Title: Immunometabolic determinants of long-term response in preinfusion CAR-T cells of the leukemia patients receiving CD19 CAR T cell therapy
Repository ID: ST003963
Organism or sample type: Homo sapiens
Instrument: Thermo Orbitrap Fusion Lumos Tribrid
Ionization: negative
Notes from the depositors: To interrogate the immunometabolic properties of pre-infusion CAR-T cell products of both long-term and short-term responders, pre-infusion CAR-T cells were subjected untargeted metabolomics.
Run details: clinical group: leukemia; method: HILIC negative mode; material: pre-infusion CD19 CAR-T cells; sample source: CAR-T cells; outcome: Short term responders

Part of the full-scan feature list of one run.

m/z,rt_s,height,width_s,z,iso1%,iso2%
432.087,387,4.4e4,5,-,-,-
208.059,387,4.4e4,6,-,-,-
374.895,387,3.5e4,5,-,-,-
338.964,387,3.4e4,5,-,-,-
293.891,387,3.4e4,6,-,-,-
358.892,387,3.3e4,4,-,-,-
268.901,387,3.3e4,8,-,-,-
139.001,387,3.3e4,6,-,-,-
364.889,387,2.7e4,5,-,-,-
100.004,388,1.7e5,4,-,-,-
102.020,388,1.6e5,9,-,-,-
288.909,388,7.9e4,6,-,-,-
119.947,388,7.3e4,5,-,-,-
257.028,388,6.8e4,4,-,-,-
234.922,388,6.1e4,7,-,-,-
236.953,388,5.4e4,6,-,-,-
418.913,388,4.2e4,5,-,-,-
299.006,388,3.8e4,5,-,-,-
328.959,388,2.7e4,5,-,-,-
257.960,388,2.6e4,6,-,-,-
83.050,388,2.6e4,31,-,-,-
129.056,388,1.9e5,8,-,-,-
254.961,388,1.9e5,7,-,-,-
210.931,388,1.7e5,6,-,-,-
286.912,388,1.6e5,6,-,-,-
235.954,388,1.0e5,5,-,-,-
313.931,388,7.4e4,5,-,-,-
334.939,388,5.3e4,8,-,-,-
92.928,388,5.0e4,5,-,-,-
209.934,388,4.8e4,6,-,-,-
336.964,388,4.7e4,5,-,-,-
278.000,388,3.9e4,5,-,-,-
94.925,388,3.5e4,6,-,-,-
316.981,388,2.6e4,5,-,-,-
136.991,389,2.9e4,10,-,-,-
221.053,389,2.7e4,4,-,-,-
156.944,389,2.6e4,7,-,-,-
87.009,390,2.5e5,4,-,-,-
154.947,390,2.3e5,8,-,-,-
173.958,390,8.2e4,8,-,-,-
215.032,390,3.2e4,5,-,-,-
197.964,390,2.8e4,6,-,-,-
403.001,390,2.5e4,2,-,-,-
320.997,390,7.5e4,3,-,-,-
271.030,390,5.2e4,3,-,-,-
241.003,390,4.4e4,3,-,-,-
123.902,390,4.0e4,9,-,-,-
101.024,391,2.1e5,15,-,-,-
165.034,391,1.6e5,6,-,-,-
162.940,391,7.4e4,2,-,-,-
87.020,391,6.9e4,7,-,-,-
197.994,391,2.6e4,9,-,-,-
287.029,391,2.5e4,2,-,-,-
284.054,391,1.2e5,9,-,-,-
163.061,391,1.1e5,3,-,-,-
256.977,391,7.6e4,6,-,-,-
241.093,391,7.6e4,3,-,-,-
287.004,391,7.1e4,6,-,-,-
114.936,391,4.0e4,9,-,-,-
178.984,391,4.0e4,7,-,-,-
406.868,391,4.0e4,2,-,-,-
236.978,391,3.4e4,3,-,-,-
466.889,391,3.1e4,2,-,-,-
384.981,391,2.9e4,7,-,-,-
516.951,391,2.9e4,2,-,-,-
148.044,391,2.8e4,10,-,-,-
368.912,391,2.6e4,3,-,-,-
116.025,392,2.0e5,7,-,-,-
91.030,392,1.2e5,6,-,-,-
280.997,392,2.5e4,7,-,-,-
126.056,392,2.4e4,33,-,-,-
115.040,392,2.2e5,4,-,-,-
156.982,392,2.1e5,5,-,-,-
238.994,393,2.1e5,9,-,-,-
101.024,393,1.8e5,4,-,-,-
532.925,393,1.6e5,8,-,-,-
172.986,393,1.2e5,6,-,-,-
350.929,393,9.9e4,5,-,-,-
426.878,393,9.8e4,7,-,-,-
154.975,393,9.7e4,6,-,-,-
330.899,393,9.0e4,6,-,-,-
202.473,393,8.8e4,6,3,60,-
273.002,393,7.9e4,4,-,-,-
524.854,393,7.2e4,5,-,-,-
348.914,393,6.7e4,3,-,-,-
214.996,393,6.2e4,5,-,-,-
534.924,393,5.5e4,8,-,-,-
175.025,393,5.1e4,3,-,-,-
268.947,393,4.8e4,6,-,-,-
728.880,393,4.5e4,6,-,-,-
526.853,393,4.4e4,7,-,-,-
310.958,393,4.2e4,5,-,-,-
632.902,393,3.7e4,7,-,-,-
720.811,393,3.4e4,5,-,-,-
448.906,393,3.1e4,4,-,-,-
453.896,393,2.6e4,7,-,-,-
722.806,393,2.5e4,5,-,-,-
202.061,393,2.7e5,4,-,-,-
134.944,393,1.9e5,5,-,-,-
189.027,393,1.6e5,7,-,-,-
202.099,393,1.2e5,5,-,-,-
338.929,393,8.3e4,5,-,-,-
201.071,393,6.8e4,5,-,-,-
622.832,393,5.7e4,5,-,-,-
201.352,393,5.3e4,3,-,-,-
338.969,393,4.9e4,8,-,-,-
279.376,393,3.8e4,6,-,-,-
187.002,393,3.8e4,6,-,-,-
748.853,393,3.0e4,4,-,-,-
534.883,393,2.8e4,5,-,-,-
744.854,394,2.5e5,5,1,16,56
202.093,394,2.4e5,5,-,-,-
328.900,394,1.4e5,6,-,-,-
201.683,394,9.6e4,3,-,-,-
630.903,394,9.4e4,7,-,-,-
454.919,394,8.3e4,3,-,-,-
436.906,394,7.6e4,4,-,-,-
143.970,394,7.1e4,5,-,-,-
202.106,394,6.7e4,5,-,-,-
650.874,394,6.4e4,3,-,-,-
552.896,394,6.0e4,5,-,-,-
624.831,394,3.6e4,4,-,-,-
240.952,394,3.1e4,4,-,-,-
97.977,394,3.0e4,5,-,-,-
216.994,394,2.7e4,8,-,-,-
202.049,394,6.1e4,7,-,-,-
428.875,394,6.0e4,7,-,-,-
156.720,394,5.9e4,3,-,-,-
356.941,394,5.8e4,5,-,-,-
157.261,394,4.3e4,6,-,-,-
185.981,394,3.7e4,5,-,-,-
102.020,395,1.7e5,6,-,-,-
202.058,395,1.7e5,5,-,-,-
202.102,395,8.0e4,7,-,-,-
210.962,396,1.2e5,7,-,-,-
111.020,397,2.7e5,19,-,-,-
268.130,397,7.1e4,3,-,-,-
197.093,397,6.1e4,7,-,-,-
222.030,397,5.2e4,3,-,-,-
223.027,397,4.4e4,8,-,-,-
323.044,397,4.1e4,3,-,-,-
337.974,397,3.0e4,8,-,-,-
280.997,397,3.0e4,6,-,-,-
159.965,397,1.4e5,9,-,-,-
406.868,397,4.1e4,5,-,-,-
162.940,399,1.1e5,4,-,-,-
466.889,399,3.6e4,5,-,-,-
115.040,399,2.3e5,5,-,-,-
91.030,399,1.2e5,10,-,-,-
270.935,399,6.7e4,9,-,-,-
390.894,399,4.3e4,6,-,-,-
368.912,399,3.8e4,7,-,-,-
123.022,399,2.6e4,25,-,-,-
132.868,399,2.5e4,13,-,-,-
217.003,400,2.0e5,16,-,-,-
232.975,400,1.2e5,22,-,-,-
418.974,400,5.2e4,5,-,-,-
234.976,401,9.1e4,16,-,-,-
198.991,401,3.0e4,13,-,-,-
87.009,401,2.7e5,20,1,4,-
116.035,402,2.2e5,7,-,-,-
250.982,402,1.0e5,10,-,-,-
278.001,402,7.6e4,13,-,-,-
236.953,402,6.4e4,7,-,-,-
352.884,402,2.5e4,7,-,-,-
111.020,402,2.6e5,3,-,-,-
330.956,402,2.8e4,7,-,-,-
334.939,403,5.4e4,9,-,-,-
123.902,403,4.2e4,15,-,-,-
76.012,403,3.5e4,21,-,-,-
286.951,403,3.5e4,9,-,-,-
236.971,403,3.4e4,13,-,-,-
151.076,403,2.8e4,9,-,-,-
328.959,403,2.8e4,8,-,-,-
116.929,403,2.5e5,6,-,-,-
115.040,403,2.4e5,3,-,-,-
256.961,403,1.6e5,10,-,-,-
99.009,403,1.0e5,22,-,-,-
271.055,403,7.2e4,16,-,-,-
133.014,403,6.0e4,2,-,-,-
374.920,403,4.4e4,14,-,-,-
96.970,403,4.1e4,17,-,-,-
197.964,403,3.1e4,11,-,-,-
412.905,403,2.7e4,9,-,-,-
257.961,403,2.7e4,10,-,-,-
316.982,403,2.5e4,15,-,-,-
110.025,404,6.6e4,115,-,-,-
194.906,404,6.0e4,13,-,-,-
352.938,404,2.8e4,10,-,-,-
235.954,404,1.8e5,13,-,-,-
233.924,404,1.0e5,15,1,12,-
292.946,404,9.8e4,16,-,-,-
173.004,404,4.2e4,15,-,-,-
252.979,404,4.2e4,10,-,-,-
299.006,404,2.6e4,12,-,-,-
202.090,405,2.3e5,11,-,-,-
209.934,405,4.9e4,13,-,-,-
121.944,405,3.1e4,10,-,-,-
201.026,405,2.8e4,27,-,-,-
78.959,405,2.6e4,16,-,-,-
